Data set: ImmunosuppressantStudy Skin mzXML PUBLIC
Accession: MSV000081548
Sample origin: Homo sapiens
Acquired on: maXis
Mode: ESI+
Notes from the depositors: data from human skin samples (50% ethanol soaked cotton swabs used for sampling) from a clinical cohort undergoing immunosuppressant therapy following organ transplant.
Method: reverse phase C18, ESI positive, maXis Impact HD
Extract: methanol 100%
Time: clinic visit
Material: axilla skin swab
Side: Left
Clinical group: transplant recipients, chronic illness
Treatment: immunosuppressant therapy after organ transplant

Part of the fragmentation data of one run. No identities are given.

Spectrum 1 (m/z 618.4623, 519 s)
- +++ >25%: 117.0926, 175.1336, 455.9830, 540.0069
- ++ 5-25%: 115.0750, 115.1134, 123.0794, 131.0656, 133.0913, 173.1540, 197.0746, 229.9613, 233.1766, 242.1623, 244.8472, 251.1853, 271.9409, 280.2639, 281.2406, 289.2563, 331.9504, 369.9064, 375.0604, 393.9726, 395.9638, 415.9749, 436.9754, 461.4108, 477.9932, 494.0112, 540.9980, 558.0209, 559.5030, 602.0261, 615.4344, 616.5908

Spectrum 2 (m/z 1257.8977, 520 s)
- +++ >25%: 1257.8983
- ++ 5-25%: 173.1540, 1253.9437, 1254.9462
- + <5%: 115.1133, 116.1156, 117.0928, 174.1572, 175.1328, 231.1951, 232.1989, 233.1742, 289.2346, 291.2157, 1252.9456, 1255.9476

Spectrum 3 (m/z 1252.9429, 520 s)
- +++ >25%: 115.1130, 173.1544, 231.1953, 1252.9409
- ++ 5-25%: 117.0922, 174.1579, 175.1337, 233.1744, 289.2371
- + <5%: 115.0760, 116.1163, 157.1228, 159.1399, 232.1992, 234.1792, 249.2071, 291.2160, 347.2783

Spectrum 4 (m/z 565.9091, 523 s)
- +++ >25%: 89.0609, 133.0874, 177.1106, 282.2786, 421.2353, 525.2887
- ++ 5-25%: 87.0439, 178.1182, 249.8744, 268.1495, 283.1740, 305.1507, 309.1889, 309.3230, 310.3115, 331.1753, 375.1992, 377.2181, 419.2348, 443.2945, 463.2482, 513.3724, 515.3642, 529.3795, 551.3074, 563.3752

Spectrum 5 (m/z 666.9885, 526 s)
- +++ >25%: 115.1127, 117.0927, 173.1549, 231.1963
- ++ 5-25%: 116.1159, 174.1583, 175.1339, 185.1346, 233.1756, 234.1784, 255.1561, 289.2359, 291.2178, 311.2201, 313.2013, 349.2589, 369.2620, 371.2419, 387.2719, 427.3010, 429.2823, 445.3129, 485.3455, 487.3229, 503.3607, 543.3857, 563.3759, 621.4213
- + <5%: 370.2666

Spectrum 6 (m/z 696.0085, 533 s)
- +++ >25%: 115.1133, 117.0921, 173.1540, 231.1961, 429.2831
- ++ 5-25%: 157.1219, 175.1324, 214.1525, 232.1993, 233.1759, 255.1547, 289.2383, 291.2173, 313.2002, 349.2572, 369.2599, 371.2393, 387.2696, 427.3037, 485.3480, 487.3260, 503.3569, 543.3856, 601.4262, 619.4395, 669.4644, 669.9685, 679.4598

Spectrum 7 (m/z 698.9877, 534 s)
- +++ >25%: 698.9882
- ++ 5-25%: 173.1537
- + <5%: 115.1124, 117.0906, 174.1566, 214.1572, 231.1959, 232.1982, 243.1744, 255.1570, 289.2370, 311.2194, 313.1960, 369.2628, 371.2394, 387.2732, 427.3062, 429.2854, 430.2834, 445.3130, 487.3237, 503.3545, 543.3831, 561.3931, 669.4653, 679.4599

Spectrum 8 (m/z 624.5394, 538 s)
- +++ >25%: 622.0283
- ++ 5-25%: 269.9401, 393.9724, 540.0057, 558.0211, 623.0316
- + <5%: 131.1728, 151.0725, 159.1146, 177.0889, 263.9460, 274.9342, 308.9609, 309.2795, 312.9254, 331.9515, 342.1582, 353.9552, 415.9745, 416.9903, 453.0096, 455.9862, 475.9908, 477.9906, 503.4349, 533.8126, 541.0077, 558.0768, 559.0237, 567.4352, 621.9313

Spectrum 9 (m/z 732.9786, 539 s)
- +++ >25%: 698.4837, 698.9856, 699.4881
- ++ 5-25%: 100.1108, 699.9881
- + <5%: 89.0600, 101.0739, 117.0910, 174.1594, 313.1965, 447.2926, 680.4554, 699.7195, 700.4884, 700.9932

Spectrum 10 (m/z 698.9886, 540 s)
- +++ >25%: 698.9897
- ++ 5-25%: 173.1544
- + <5%: 115.1129, 117.0924, 174.1581, 185.1349, 214.1554, 231.1959, 311.2187, 369.2611, 371.2406, 387.2717, 427.3031, 429.2822, 445.3129, 487.3233, 543.3852, 679.4586

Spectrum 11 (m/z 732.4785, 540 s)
- +++ >25%: 698.4864, 698.9860, 699.4880
- ++ 5-25%: 699.9932
- + <5%: 83.0860, 100.1115, 115.1161, 117.0901, 173.1509, 181.0844, 233.1857, 239.1219, 319.1207, 396.2532, 429.2899, 447.3407, 483.2572, 491.3856, 506.3333, 648.9492, 697.8276, 698.3941, 699.9265, 700.4897, 700.9859, 715.9564, 728.9812, 729.5464

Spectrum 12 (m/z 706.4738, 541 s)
- +++ >25%: 706.4717
- ++ 5-25%: 97.0673, 117.0913, 154.1130, 173.1551, 224.1043, 227.9425, 231.1927, 232.2000, 251.1222, 271.1183, 283.2586, 291.2173, 307.2407, 313.2144, 323.1497, 338.1585, 364.0544, 423.3419, 601.3716, 643.5728, 646.5063, 654.7556
- + <5%: 96.0927, 125.1003, 149.1280, 168.0405, 175.1359, 250.0378, 283.2925, 297.1296, 366.2273, 563.3797, 653.4518, 703.5545, 704.6093

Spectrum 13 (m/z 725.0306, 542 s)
- +++ >25%: 117.0930, 173.1550, 231.1954, 698.4890, 698.9913, 699.4903
- ++ 5-25%: 115.0779, 115.1111, 174.1539, 175.1336, 185.1359, 233.1739, 291.2267, 311.2158, 347.2331, 369.2624, 370.2728, 371.2382, 387.2102, 387.2706, 405.3197, 425.3364, 427.3020, 429.2832, 483.3763, 503.3823, 543.3773, 545.3586, 619.4323, 700.0226

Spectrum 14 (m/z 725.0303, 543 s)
- +++ >25%: 115.1132, 117.0922, 173.1549, 231.1960
- ++ 5-25%: 115.0763, 157.1216, 174.1587, 175.1350, 185.1321, 232.2003, 233.1751, 255.1554, 289.2363, 311.2184, 312.2250, 349.2603, 369.2601, 371.2398, 387.2690, 427.3054, 429.2832, 430.2845, 445.3117, 485.3490, 487.3240, 543.3842, 601.4247, 620.4446, 679.4622, 698.4847, 698.9865

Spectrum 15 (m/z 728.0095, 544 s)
- +++ >25%: 728.0096
- ++ 5-25%: 115.1135, 173.1549, 231.1960
- + <5%: 117.0915, 174.1593, 214.1547, 233.1747, 289.2374, 311.2191, 313.2014, 369.2624, 371.2410, 387.2707, 427.3018, 429.2819, 487.3233, 543.3823, 601.4327, 659.4678, 677.4814, 698.4836, 698.9896

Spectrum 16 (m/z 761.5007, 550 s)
- +++ >25%: 727.5070, 728.0101, 728.5119
- ++ 5-25%: 729.0156, 729.5120
- + <5%: 95.0629, 98.0647, 101.0727, 173.1515, 221.1481, 244.1781, 325.1687, 448.2670, 605.9129, 726.7142, 727.9122, 728.2582, 728.9567, 729.1050, 729.1686, 730.0032, 758.4687, 758.5157

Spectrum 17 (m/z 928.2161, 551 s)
- +++ >25%: 115.1175, 117.0974, 173.1625, 174.1648, 175.1418, 231.2061, 233.1855
- ++ 5-25%: 115.0822, 159.1452, 176.1458, 185.1436, 232.2107, 244.1886, 255.1755, 289.2491, 291.2315, 302.2281, 313.2112, 349.2718, 369.2801, 372.2610, 389.2668, 429.2980, 447.3021, 465.3658, 487.3434, 505.3557, 543.4191, 563.3879, 727.5405, 728.0362, 728.5470, 737.5385, 911.6636, 925.7324, 928.2062

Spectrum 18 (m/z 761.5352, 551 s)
- +++ >25%: 727.5391, 728.0400, 728.5397
- ++ 5-25%: 175.1395, 729.0434, 757.5670, 758.0699
- + <5%: 97.1344, 115.1192, 139.1070, 176.9140, 177.0995, 179.1152, 189.1495, 233.1846, 239.1082, 259.2262, 267.1446, 295.1653, 309.2951, 322.0123, 329.1761, 330.1683, 343.0360, 455.2408, 521.2761, 626.4588, 629.5580, 670.5027, 729.5481, 729.6071, 757.0632, 758.5069, 758.5702, 759.0380, 759.0995

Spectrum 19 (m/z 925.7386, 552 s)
- +++ >25%: 115.1190, 117.0982, 173.1621, 175.1417, 231.2063, 233.1849, 347.2944
- ++ 5-25%: 115.0821, 157.1274, 174.1657, 176.1484, 191.1377, 191.1764, 214.1643, 232.2121, 251.1997, 272.2122, 273.2124, 289.2509, 291.2310, 301.7399, 349.2689, 369.2749, 371.2596, 387.2914, 407.3162, 415.3472, 447.3133, 482.3936, 487.3452, 554.4286, 707.4876, 727.5388, 738.5467, 911.6646, 922.4381

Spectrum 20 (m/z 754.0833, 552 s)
- +++ >25%: 173.1621, 231.2057
- ++ 5-25%: 115.0809, 115.1184, 117.0970, 174.1651, 175.1419, 214.1658, 232.2090, 233.1831, 243.1895, 255.1684, 289.2514, 291.2303, 311.2344, 347.2955, 369.2765, 371.2573, 387.2871, 429.3029, 430.3027, 487.3487, 503.3742, 543.4130, 545.3970, 727.5410, 728.0424
- + <5%: 157.1317, 159.1458, 313.2115, 427.3208, 485.3657

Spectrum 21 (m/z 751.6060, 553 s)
- +++ >25%: 115.1184, 173.1624, 231.2061
- ++ 5-25%: 115.0817, 117.0971, 159.1465, 174.1671, 175.1404, 214.1646, 217.1897, 233.1852, 249.2191, 289.2539, 291.2282, 311.2297, 347.2959, 369.2756, 371.2580, 407.3201, 429.3031, 487.3424, 543.4087
- + <5%: 99.0831, 101.1007, 116.1229, 191.1700, 255.1693, 313.2137, 424.3498, 427.3190, 445.3392, 485.3699, 503.3747, 561.4192, 659.4967, 737.5397

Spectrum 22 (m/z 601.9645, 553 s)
- +++ >25%: 89.0657, 133.0929, 144.0844, 177.1223, 221.1518, 377.2275, 421.2558, 569.3441
- ++ 5-25%: 125.1371, 134.0983, 150.0872, 175.1135, 197.1226, 209.0927, 265.1793, 283.1859, 289.1707, 317.8933, 331.1936, 333.2008, 378.2358, 419.2500, 485.3638, 525.3182, 525.4733, 568.3387, 570.3424, 571.4563, 595.3531

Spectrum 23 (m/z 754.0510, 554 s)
- +++ >25%: 115.1131, 117.0925, 173.1546, 231.1965
- ++ 5-25%: 115.0769, 174.1584, 175.1335, 185.1349, 214.1555, 232.1976, 233.1751, 243.1777, 289.2372, 311.2192, 347.2792, 369.2619, 371.2408, 387.2727, 427.3038, 429.2820, 445.3143, 485.3443, 487.3243, 503.3577, 737.5026
- + <5%: 255.1564, 313.2003, 543.3900, 601.4269, 659.4667

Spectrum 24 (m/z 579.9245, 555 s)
- +++ >25%: 89.0619, 133.0852, 177.1134, 255.2341, 283.2631, 303.1397, 333.1895, 377.2131, 525.2927, 541.4003, 569.3108
- ++ 5-25%: 134.0901, 153.1308, 175.0978, 188.1047, 210.1185, 217.1053, 228.9449, 232.1319, 275.1601, 321.1635, 421.2432, 423.1933, 471.3165, 479.2448, 487.3256, 498.3767, 570.3219, 576.8768

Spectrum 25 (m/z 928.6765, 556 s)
- +++ >25%: 115.1117, 173.1543, 231.1942
- ++ 5-25%: 87.0459, 88.0463, 117.0926, 133.0885, 174.1591, 175.1321, 177.1125, 203.1251, 214.1543, 232.2023, 233.1752, 234.1820, 243.1771, 255.1581, 289.2389, 291.2181, 301.2174, 311.2231, 365.2842, 369.2660, 371.2394, 389.2602, 405.3160, 407.3004, 427.2999, 429.2845, 487.3270, 737.5108, 757.0311, 925.7030, 926.6849, 928.6789
- + <5%: 679.4528

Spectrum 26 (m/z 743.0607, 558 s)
- +++ >25%: 115.1129, 117.0922, 173.1550, 231.1957, 233.1749
- ++ 5-25%: 174.1587, 175.1337, 289.2377, 291.2180, 311.2208, 369.2613, 371.2405, 387.2716, 427.3026, 429.2810, 445.3127, 485.3451, 487.3268, 543.3860
- + <5%: 101.0970, 115.0778, 159.1396, 175.1603, 232.1991, 234.1787, 255.1592, 313.1972, 407.3051, 503.3564, 545.3663, 602.4246, 617.4248, 659.4682, 675.4664, 717.5177, 741.5085

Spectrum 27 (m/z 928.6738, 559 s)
- +++ >25%: 117.0922, 173.1550, 231.1952
- ++ 5-25%: 87.0460, 89.0615, 115.0762, 115.1131, 133.0853, 145.0833, 157.1235, 159.1371, 174.1588, 175.1000, 175.1311, 185.1349, 203.1273, 204.1298, 214.1562, 233.1761, 234.1767, 243.1747, 261.1708, 289.2369, 291.2143, 311.2223, 347.2798, 371.2416, 427.3026, 429.2873, 446.3083, 488.3176, 543.3966, 756.5260, 757.0238, 757.5431, 928.6823

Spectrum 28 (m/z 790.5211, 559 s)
- +++ >25%: 756.5267, 757.0262, 757.5316
- ++ 5-25%: 758.0316, 758.5369
- + <5%: 90.0646, 100.1132, 101.0739, 115.1127, 133.0895, 143.0795, 147.0465, 166.0874, 221.1141, 231.2074, 233.2072, 243.0869, 251.1351, 265.1576, 283.1732, 300.0617, 357.1496, 358.1891, 391.1926, 407.3885, 482.4787, 503.2433, 531.2579, 587.4910, 756.6926, 756.7460, 757.6555, 767.5391, 771.6802, 787.6746, 788.5614

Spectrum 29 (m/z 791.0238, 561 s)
- +++ >25%: 756.5273, 757.0304, 757.5339
- ++ 5-25%: 101.0722, 757.4246, 758.0358, 758.5290, 759.0590, 789.3220
- + <5%: 89.0601, 97.1007, 101.1131, 126.0712, 133.0659, 133.0842, 144.0768, 147.0489, 166.1028, 168.9587, 173.1520, 177.1116, 195.9748, 197.0049, 213.1429, 233.1713, 234.9926, 239.1627, 308.0027, 399.1384, 425.0689, 545.8567, 633.5540, 755.5148, 756.4551, 788.6107

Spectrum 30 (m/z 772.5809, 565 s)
- +++ >25%: 115.1135, 117.0923, 173.1542, 231.1963
- ++ 5-25%: 115.0766, 133.0899, 157.1239, 174.1555, 175.1330, 177.1128, 232.1973, 233.1736, 255.1554, 369.2606, 371.2390, 387.2703, 427.3012, 429.2803, 430.2854, 445.3119, 485.3410, 487.3248, 543.3842, 545.3657, 621.4239, 770.5291
- + <5%: 99.0797, 249.2117, 273.1714, 291.2175, 311.2162, 367.2697, 482.3617, 488.3221, 601.4230, 717.5034

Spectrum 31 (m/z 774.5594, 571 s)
- +++ >25%: 115.1133, 173.1549
- ++ 5-25%: 117.0923, 174.1566, 175.1335, 231.1969, 232.1990, 233.1743, 255.1585, 289.2390, 291.2153, 311.2198, 369.2607, 371.2401, 387.2720, 427.3017, 429.2825, 487.3217, 543.3875, 659.4716
- + <5%: 101.0967, 115.0764, 116.1181, 118.0913, 157.1222, 249.2049, 313.1971, 347.2753, 349.2605, 370.2676, 445.3152, 485.3425, 503.3562, 601.4256, 619.4377, 717.5142

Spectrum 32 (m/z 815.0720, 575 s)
- +++ >25%: 815.0720
- ++ 5-25%: 115.1130, 173.1549, 231.1967
- + <5%: 117.0920, 159.1395, 174.1585, 185.1347, 214.1565, 232.1997, 233.1752, 289.2385, 311.2185, 313.1967, 347.2813, 369.2607, 371.2413, 387.2712, 427.3043, 429.2816, 445.3126, 485.3449, 487.3242, 503.3559, 545.3663, 601.4340, 795.5424, 813.5639

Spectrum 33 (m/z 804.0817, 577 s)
- +++ >25%: 115.1133, 117.0927, 173.1550, 231.1971
- ++ 5-25%: 115.0782, 116.1158, 157.1229, 159.1393, 174.1578, 175.1347, 232.2013, 233.1758, 255.1563, 289.2336, 291.2175, 311.2227, 369.2642, 371.2422, 372.2477, 387.2743, 388.2721, 427.2969, 428.2999, 429.2866, 431.2918, 487.3297, 543.3915, 601.4354, 675.4720, 717.5219
- + <5%: 133.0851, 407.3015, 445.3197, 485.3457, 486.3490, 488.3286

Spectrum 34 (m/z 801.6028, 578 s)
- +++ >25%: 115.1120, 117.0926, 173.1546, 231.1957, 233.1756
- ++ 5-25%: 115.0775, 157.1246, 174.1579, 175.1329, 185.1385, 249.2042, 289.2392, 291.2153, 307.2403, 311.2200, 329.2272, 369.2602, 371.2418, 387.2708, 427.2997, 429.2823, 445.3105, 485.3423, 487.3212, 503.3493, 543.3868, 559.3825, 561.4001, 659.4716
- + <5%: 177.1167, 232.1996, 255.1573, 347.2822, 430.2892, 545.3643, 661.4457

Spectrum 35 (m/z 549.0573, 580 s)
- +++ >25%: 115.1130, 173.1546, 231.1937, 233.1807, 255.1573, 311.2260, 371.2403, 372.2452, 387.2701, 429.2766, 445.3022, 485.3419, 543.6948

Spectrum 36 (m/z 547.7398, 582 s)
- +++ >25%: 173.1532, 298.3469, 371.2447, 387.2767, 427.3051, 429.2838, 485.3376, 487.3293, 506.3265, 545.3669

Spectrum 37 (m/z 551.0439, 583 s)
- +++ >25%: 551.0438
- ++ 5-25%: 173.1540, 221.0823, 231.1996, 254.2875, 255.2266, 298.3477, 311.1977, 331.2105, 387.2686, 446.3103, 487.3180, 503.3594
- + <5%: 312.2173

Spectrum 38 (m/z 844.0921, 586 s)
- +++ >25%: 844.0924
- ++ 5-25%: 115.1129, 173.1551, 214.1570, 231.1954
- + <5%: 117.0914, 133.0871, 174.1586, 177.1122, 185.1338, 188.1040, 232.1998, 255.1571, 272.1987, 289.2392, 369.2602, 371.2372, 387.2722, 427.3030, 429.2821, 430.2868, 485.3418, 487.3211, 503.3555, 543.3887, 601.4285, 619.4344, 841.6144, 842.1102, 842.5829

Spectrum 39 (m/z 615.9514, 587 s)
- +++ >25%: 133.0860, 177.1117, 569.3149, 613.3386
- ++ 5-25%: 83.0823, 89.0606, 89.0825, 97.0995, 99.1203, 107.0734, 177.0894, 183.0908, 191.1124, 207.0951, 233.1748, 244.1120, 255.1071, 267.1714, 287.1463, 303.1390, 308.1104, 324.1093, 333.1895, 367.2031, 377.2112, 457.3251, 486.3566, 487.3277, 526.2965, 541.4238, 595.3655, 613.4185, 613.7283, 614.3417

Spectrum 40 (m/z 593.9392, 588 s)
- +++ >25%: 89.0595, 125.1291, 133.0876, 176.0990, 177.1115, 221.1376, 283.1707, 337.1700, 349.1799, 377.2248, 481.2624, 509.4620, 525.2828, 569.3088, 569.4645, 570.3891
- ++ 5-25%: 131.0700, 241.2239, 305.0768, 338.3119, 351.1822, 356.3176, 401.3408, 444.3070, 461.2306, 463.2473, 466.2634, 503.3181, 571.3192
